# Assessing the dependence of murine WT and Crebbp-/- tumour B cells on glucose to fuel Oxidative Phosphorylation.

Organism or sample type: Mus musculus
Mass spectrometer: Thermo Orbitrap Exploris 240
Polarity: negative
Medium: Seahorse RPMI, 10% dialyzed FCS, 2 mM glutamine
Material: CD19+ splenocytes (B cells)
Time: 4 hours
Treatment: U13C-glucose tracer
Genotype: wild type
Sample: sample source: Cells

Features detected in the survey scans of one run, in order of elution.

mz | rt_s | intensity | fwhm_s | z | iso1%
196.923 | 621 | 1.2e5 | 7 | - | -
354.838 | 621 | 5.4e4 | 8 | - | -
525.983 | 621 | 4.5e4 | 12 | - | -
353.849 | 621 | 3.5e4 | 27 | - | -
98.956 | 622 | 2.4e5 | 17 | - | -
308.049 | 622 | 1.9e5 | 13 | - | -
314.896 | 622 | 1.4e5 | 10 | - | -
216.909 | 622 | 1.4e5 | 8 | - | -
336.878 | 622 | 7.4e4 | 13 | - | -
175.937 | 622 | 6.6e4 | 14 | - | -
406.025 | 622 | 4.0e4 | 12 | - | -
232.884 | 622 | 3.9e4 | 10 | - | -
330.861 | 622 | 3.4e4 | 14 | - | -
454.829 | 622 | 3.4e4 | 8 | - | -
270.925 | 623 | 4.5e5 | 21 | - | -
348.903 | 623 | 4.0e5 | 34 | - | -
252.915 | 623 | 3.4e5 | 32 | - | -
330.892 | 623 | 1.1e5 | 34 | 1 | 25
238.901 | 623 | 5.9e4 | 13 | - | -
271.925 | 623 | 5.9e4 | 21 | - | -
426.880 | 623 | 5.5e4 | 36 | - | -
118.942 | 623 | 4.9e4 | 14 | - | -
118.999 | 623 | 3.4e4 | 63 | - | -
350.900 | 624 | 6.5e4 | 54 | - | -
253.914 | 624 | 4.4e4 | 18 | - | -
129.019 | 625 | 5.5e5 | 9 | 1 | 7
111.009 | 626 | 1.2e5 | 9 | - | -
390.981 | 626 | 5.8e4 | 55 | - | -
350.860 | 629 | 2.5e5 | 4 | - | -
273.883 | 629 | 2.0e5 | 4 | - | -
197.895 | 629 | 2.0e5 | 4 | - | -
192.911 | 629 | 2.0e5 | 4 | - | -
352.850 | 629 | 1.5e5 | 19 | - | -
275.872 | 629 | 1.2e5 | 12 | - | -
178.884 | 629 | 1.2e5 | 8 | - | -
428.838 | 629 | 7.1e4 | 5 | - | -
313.004 | 631 | 1.1e5 | 61 | - | -
358.869 | 631 | 4.2e4 | 106 | - | -
640.140 | 632 | 6.4e4 | 8 | - | -
175.947 | 632 | 5.6e4 | 102 | - | -
314.896 | 632 | 4.4e4 | 5 | - | -
79.957 | 633 | 3.1e4 | 166 | - | -
339.200 | 633 | 4.8e4 | 62 | - | -
117.929 | 634 | 3.5e5 | 4 | - | -
294.831 | 634 | 3.2e5 | 12 | - | -
123.946 | 634 | 2.0e5 | 5 | - | -
114.934 | 634 | 1.4e5 | 4 | - | -
449.998 | 634 | 5.6e4 | 142 | - | -
519.145 | 634 | 3.3e4 | 132 | - | -
270.889 | 634 | 3.1e4 | 12 | - | -
314.894 | 635 | 3.0e4 | 20 | - | -
254.875 | 636 | 8.0e4 | 121 | - | -
189.040 | 636 | 3.4e4 | 17 | - | -
442.017 | 637 | 7.2e4 | 22 | - | -
335.101 | 637 | 3.1e4 | 79 | - | -
154.966 | 638 | 9.9e4 | 23 | - | -
149.009 | 638 | 8.7e4 | 76 | - | -
180.952 | 638 | 3.8e4 | 132 | - | -
117.929 | 641 | 3.8e5 | 4 | - | -
216.854 | 641 | 3.6e5 | 8 | - | -
114.934 | 641 | 1.6e5 | 4 | - | -
482.961 | 641 | 1.2e5 | 34 | - | -
196.905 | 641 | 4.4e4 | 18 | - | -
297.153 | 641 | 3.2e4 | 108 | - | -
198.954 | 642 | 5.6e4 | 270 | - | -
265.148 | 642 | 4.0e4 | 137 | - | -
205.035 | 643 | 3.9e4 | 26 | - | -
195.992 | 643 | 3.6e4 | 30 | - | -
260.892 | 644 | 7.6e4 | 104 | - | -
408.879 | 645 | 7.2e4 | 45 | - | -
487.978 | 645 | 5.1e4 | 24 | - | -
172.000 | 645 | 3.1e4 | 126 | - | -
165.058 | 646 | 8.0e4 | 23 | - | -
250.943 | 646 | 4.3e4 | 7 | - | -
234.914 | 647 | 4.8e5 | 49 | - | -
330.902 | 647 | 3.5e5 | 46 | 1 | 15
139.007 | 647 | 3.2e5 | 73 | - | -
326.916 | 647 | 6.2e4 | 9 | - | -
328.920 | 647 | 6.1e4 | 8 | - | -
324.914 | 647 | 6.1e4 | 8 | - | -
248.939 | 647 | 4.8e4 | 7 | - | -
325.916 | 647 | 4.3e4 | 7 | - | -
236.910 | 647 | 3.7e4 | 56 | - | -
312.891 | 648 | 3.4e5 | 47 | - | -
426.889 | 648 | 7.9e4 | 34 | - | -
390.868 | 648 | 6.2e4 | 34 | - | -
313.891 | 648 | 5.6e4 | 43 | - | -
294.880 | 648 | 5.0e4 | 39 | - | -
83.025 | 648 | 4.6e4 | 15 | - | -
246.936 | 648 | 3.8e4 | 6 | - | -
136.052 | 648 | 3.2e4 | 171 | - | -
348.912 | 649 | 1.5e5 | 46 | 1 | 16
270.935 | 649 | 4.4e4 | 52 | - | -
390.950 | 650 | 4.0e4 | 52 | - | -
341.971 | 650 | 3.3e4 | 161 | - | -
286.014 | 651 | 1.9e5 | 180 | - | -
235.913 | 651 | 5.6e4 | 45 | - | -
253.924 | 652 | 7.5e4 | 48 | - | -
312.972 | 652 | 6.5e4 | 56 | - | -
140.072 | 652 | 5.7e4 | 127 | - | -
